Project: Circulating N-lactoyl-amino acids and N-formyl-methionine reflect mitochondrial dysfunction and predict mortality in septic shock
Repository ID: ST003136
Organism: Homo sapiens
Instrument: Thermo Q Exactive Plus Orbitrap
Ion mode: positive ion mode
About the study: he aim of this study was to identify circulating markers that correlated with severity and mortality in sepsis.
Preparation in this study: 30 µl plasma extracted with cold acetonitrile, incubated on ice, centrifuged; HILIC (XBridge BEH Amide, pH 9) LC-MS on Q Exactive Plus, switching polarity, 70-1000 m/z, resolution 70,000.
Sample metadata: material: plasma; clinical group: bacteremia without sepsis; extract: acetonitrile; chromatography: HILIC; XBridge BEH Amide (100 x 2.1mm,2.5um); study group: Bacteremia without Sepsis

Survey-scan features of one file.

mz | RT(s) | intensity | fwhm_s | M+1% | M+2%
118.082 | 293 | 1.4e6 | 6 | 7 | -
126.022 | 294 | 3.7e7 | 5 | 2 | 5
212.103 | 294 | 1.6e6 | 6 | 10 | -
243.101 | 294 | 1.6e6 | 7 | 7 | -
86.096 | 295 | 6.1e6 | 6 | 5 | -
262.165 | 295 | 5.6e6 | 6 | 12 | -
171.076 | 296 | 6.6e6 | 6 | 7 | -
240.109 | 296 | 1.3e6 | 6 | 9 | -
104.071 | 297 | 4.7e7 | 6 | 4 | -
204.123 | 299 | 3.6e8 | 7 | 10 | 1
207.142 | 299 | 9.8e7 | 7 | 10 | 1
85.028 | 299 | 3.8e6 | 6 | 4 | -
226.105 | 299 | 2.9e6 | 6 | 10 | -
407.239 | 299 | 1.5e6 | 5 | - | -
229.155 | 300 | 6.2e7 | 6 | 12 | -
146.081 | 300 | 9.2e6 | 7 | 7 | -
169.986 | 300 | 1.5e6 | 8 | - | -
138.053 | 301 | 3.2e6 | 5 | - | -
219.027 | 301 | 2.9e6 | 20 | 7 | -
180.049 | 301 | 2.2e6 | 9 | - | -
137.071 | 301 | 1.7e6 | 9 | 8 | -
184.058 | 301 | 1.7e6 | 4 | - | -
130.086 | 302 | 1.6e7 | 8 | 7 | -
86.096 | 302 | 2.1e6 | 22 | - | -
204.030 | 302 | 1.6e6 | 6 | - | -
211.069 | 302 | 1.3e6 | 3 | - | -
116.071 | 303 | 5.8e8 | 7 | 0 | -
117.074 | 303 | 3.3e7 | 7 | 2 | 1
70.065 | 303 | 1.2e7 | 7 | 8 | -
148.004 | 303 | 3.4e6 | 6 | - | -
199.069 | 303 | 1.8e6 | 5 | - | -
389.136 | 303 | 1.8e6 | 14 | - | -
203.053 | 304 | 1.3e8 | 15 | 6 | 1
205.068 | 304 | 6.5e7 | 7 | 6 | 1
209.073 | 304 | 5.7e7 | 15 | - | -
173.092 | 304 | 8.3e6 | 6 | 8 | 1
186.113 | 304 | 7.3e6 | 12 | 10 | -
126.022 | 304 | 6.0e6 | 6 | - | -
241.155 | 304 | 4.3e6 | 7 | 14 | -
182.048 | 304 | 3.8e6 | 8 | 6 | 6
208.069 | 304 | 3.4e6 | 15 | - | -
383.116 | 304 | 1.8e6 | 14 | 15 | -
178.053 | 304 | 1.7e6 | 5 | - | -
141.066 | 306 | 9.2e6 | 8 | - | -
182.081 | 306 | 4.3e6 | 13 | - | -
241.070 | 306 | 2.4e6 | 13 | 18 | -
481.132 | 306 | 2.0e6 | 20 | 26 | -
174.124 | 306 | 1.8e6 | 7 | 7 | 8
183.087 | 306 | 1.4e6 | 6 | - | -
244.079 | 307 | 5.2e6 | 15 | 9 | -
250.099 | 307 | 2.4e6 | 15 | - | -
282.120 | 308 | 1.1e7 | 6 | 11 | -
248.149 | 308 | 3.7e6 | 6 | 11 | -
164.074 | 308 | 2.0e6 | 6 | - | -
198.088 | 308 | 2.0e6 | 5 | - | -
141.066 | 309 | 4.8e7 | 6 | 7 | -
204.134 | 309 | 6.2e6 | 8 | 9 | -
157.061 | 309 | 5.1e6 | 6 | 6 | -
188.128 | 309 | 4.2e6 | 8 | 9 | -
147.047 | 309 | 2.1e6 | 6 | 9 | -
198.097 | 310 | 1.2e7 | 9 | 6 | 1
123.055 | 310 | 7.0e6 | 5 | 6 | -
204.118 | 310 | 5.2e6 | 9 | - | -
312.111 | 310 | 2.7e6 | 5 | - | -
186.107 | 310 | 2.5e6 | 9 | - | -
586.358 | 310 | 2.0e6 | 6 | 32 | -
145.050 | 310 | 1.5e6 | 12 | 9 | -
591.314 | 310 | 1.4e6 | 6 | 34 | -
247.093 | 311 | 5.1e7 | 5 | 10 | 1
414.054 | 311 | 1.9e7 | 5 | 16 | 8
180.087 | 311 | 5.6e6 | 10 | 7 | -
370.064 | 311 | 1.5e6 | 5 | 16 | -
436.035 | 311 | 1.4e6 | 6 | 19 | -
458.202 | 311 | 1.3e6 | 6 | 22 | -
148.097 | 313 | 1.4e6 | 19 | - | -
254.088 | 313 | 1.4e6 | 6 | 10 | -
104.071 | 314 | 2.3e7 | 6 | 4 | -
277.089 | 314 | 2.5e6 | 6 | - | -
402.054 | 314 | 2.5e6 | 8 | 13 | 9
286.120 | 314 | 2.1e6 | 6 | - | -
162.113 | 315 | 2.7e7 | 6 | 7 | -
230.096 | 315 | 7.1e6 | 6 | 10 | 4
106.086 | 315 | 5.2e6 | 5 | 5 | -
252.078 | 315 | 3.6e6 | 5 | 9 | -
648.335 | 315 | 2.3e6 | 6 | 40 | -
146.092 | 315 | 2.2e6 | 6 | - | -
343.063 | 316 | 4.6e6 | 6 | 13 | -
263.074 | 316 | 2.1e6 | 7 | 9 | -
127.050 | 316 | 2.1e6 | 6 | - | -
344.134 | 316 | 2.0e6 | 6 | 17 | -
413.141 | 316 | 1.9e6 | 5 | - | -
626.353 | 316 | 1.6e6 | 5 | 34 | 9
440.228 | 317 | 1.9e7 | 6 | 24 | 4
280.139 | 317 | 1.0e7 | 5 | 12 | -
286.159 | 317 | 5.1e6 | 5 | - | -
269.124 | 317 | 2.6e6 | 5 | 11 | -
302.121 | 317 | 2.6e6 | 5 | 13 | -
205.118 | 317 | 1.7e6 | 7 | 9 | -
169.036 | 318 | 1.0e7 | 5 | 6 | -
295.129 | 318 | 6.6e6 | 4 | 15 | -
122.081 | 318 | 3.4e6 | 19 | 4 | -
131.118 | 318 | 2.2e6 | 8 | 6 | -
134.081 | 318 | 2.1e6 | 7 | 5 | -
160.097 | 318 | 1.3e6 | 8 | 8 | -
277.090 | 320 | 4.0e6 | 5 | - | -
233.063 | 320 | 3.2e6 | 5 | 7 | -
417.198 | 320 | 2.3e6 | 6 | 18 | -
293.063 | 321 | 5.8e6 | 4 | - | -
219.027 | 321 | 4.4e6 | 5 | 6 | 7
90.055 | 321 | 3.8e6 | 6 | - | -
148.043 | 321 | 2.7e6 | 5 | - | -
225.047 | 321 | 1.8e6 | 5 | - | -
273.108 | 322 | 4.4e6 | 4 | - | -
166.086 | 322 | 1.6e6 | 20 | 9 | -
504.265 | 322 | 1.6e6 | 5 | - | -
525.194 | 322 | 1.4e6 | 4 | - | -
557.080 | 326 | 2.8e6 | 5 | 20 | 23
94.930 | 327 | 3.1e7 | 5 | - | -
137.944 | 327 | 6.0e6 | 5 | 3 | -
316.920 | 327 | 2.2e6 | 8 | 7 | 22
274.852 | 327 | 2.2e6 | 14 | 7 | 28
218.943 | 327 | 1.9e6 | 15 | 5 | -
136.940 | 328 | 2.8e8 | 13 | 2 | 15
234.917 | 328 | 1.3e8 | 10 | 4 | 22
332.894 | 328 | 1.1e8 | 8 | 6 | 29
176.875 | 328 | 7.2e7 | 15 | 1 | 21
430.871 | 328 | 2.0e7 | 8 | 9 | 35
528.848 | 328 | 1.6e7 | 7 | 11 | 40
290.884 | 328 | 1.4e7 | 12 | 5 | 30
626.825 | 328 | 1.1e7 | 7 | 13 | 45
372.829 | 328 | 7.9e6 | 9 | 5 | 36
96.928 | 328 | 4.8e6 | 7 | - | -
470.806 | 328 | 3.5e6 | 8 | 9 | 42
336.890 | 328 | 3.3e6 | 8 | 6 | 6
119.925 | 328 | 2.9e6 | 8 | - | -
666.760 | 328 | 2.8e6 | 7 | 29 | 56
192.907 | 328 | 2.8e6 | 13 | - | -
724.802 | 328 | 2.4e6 | 7 | 20 | 58
334.873 | 328 | 2.1e6 | 10 | 6 | 27
238.913 | 328 | 2.1e6 | 10 | - | -
764.737 | 328 | 1.8e6 | 7 | 27 | 49
611.030 | 328 | 1.8e6 | 5 | - | -
568.783 | 328 | 1.8e6 | 7 | 13 | 47
140.936 | 328 | 1.6e6 | 13 | - | -
628.803 | 328 | 1.6e6 | 8 | 12 | 58
530.827 | 328 | 1.5e6 | 8 | 13 | 50
513.054 | 329 | 3.3e6 | 6 | 17 | 22
94.930 | 330 | 3.0e7 | 14 | - | -
469.027 | 330 | 2.4e6 | 6 | 18 | 23
567.004 | 330 | 2.1e6 | 5 | 23 | -
364.931 | 331 | 1.0e7 | 6 | 4 | 27
361.920 | 331 | 2.9e6 | 6 | 9 | 32
462.908 | 331 | 2.3e6 | 6 | - | -
560.885 | 331 | 2.1e6 | 6 | - | -
658.861 | 331 | 1.9e6 | 5 | - | -
168.977 | 332 | 5.0e7 | 6 | - | -
93.065 | 332 | 1.9e7 | 6 | - | -
165.967 | 332 | 1.6e7 | 6 | 3 | 14
266.954 | 332 | 8.8e6 | 6 | - | -
170.975 | 332 | 7.5e6 | 5 | - | -
90.055 | 332 | 5.6e6 | 6 | 3 | 7
263.944 | 332 | 2.7e6 | 6 | - | -
119.925 | 332 | 2.5e6 | 7 | - | -
298.990 | 332 | 2.4e6 | 5 | - | -
396.967 | 332 | 2.1e6 | 5 | - | -
268.952 | 332 | 1.8e6 | 6 | - | -
322.920 | 332 | 1.7e6 | 6 | - | -
295.980 | 332 | 1.5e6 | 5 | - | -
393.957 | 332 | 1.3e6 | 5 | - | -
207.989 | 334 | 4.0e7 | 6 | 4 | 14
305.965 | 334 | 6.0e6 | 5 | 6 | 21
211.007 | 334 | 3.3e6 | 6 | - | -
338.002 | 334 | 3.1e6 | 5 | - | -
377.014 | 334 | 2.6e6 | 3 | - | -
403.942 | 334 | 1.8e6 | 5 | - | -
246.004 | 334 | 1.7e6 | 6 | - | -
245.944 | 334 | 1.6e6 | 6 | - | -
170.033 | 335 | 8.4e7 | 6 | 5 | 7
132.077 | 335 | 7.3e7 | 6 | 4 | -
173.052 | 335 | 8.0e6 | 6 | 4 | 7
135.096 | 335 | 6.3e6 | 6 | 4 | -
152.022 | 335 | 5.7e6 | 6 | - | -
76.076 | 336 | 1.4e7 | 3 | 9 | -
209.125 | 337 | 6.9e7 | 9 | 6 | 7
114.032 | 337 | 4.4e7 | 5 | 3 | 7
170.092 | 337 | 1.8e6 | 10 | 14 | -
151.144 | 338 | 4.8e7 | 6 | 7 | -
76.076 | 338 | 3.6e7 | 6 | 4 | -
201.072 | 338 | 3.6e6 | 8 | - | -
171.169 | 339 | 3.3e8 | 5 | 7 | 1
170.163 | 339 | 3.4e6 | 5 | - | -
332.274 | 339 | 2.3e6 | 5 | - | -
246.237 | 339 | 1.3e6 | 5 | - | -
162.113 | 341 | 4.0e8 | 6 | 7 | 1
120.066 | 341 | 8.2e6 | 5 | - | -
165.131 | 341 | 6.4e6 | 6 | 8 | -
177.160 | 341 | 4.3e6 | 3 | - | -
102.055 | 341 | 1.7e6 | 5 | - | -
317.056 | 341 | 1.6e6 | 5 | - | -
163.110 | 341 | 1.4e6 | 5 | - | -
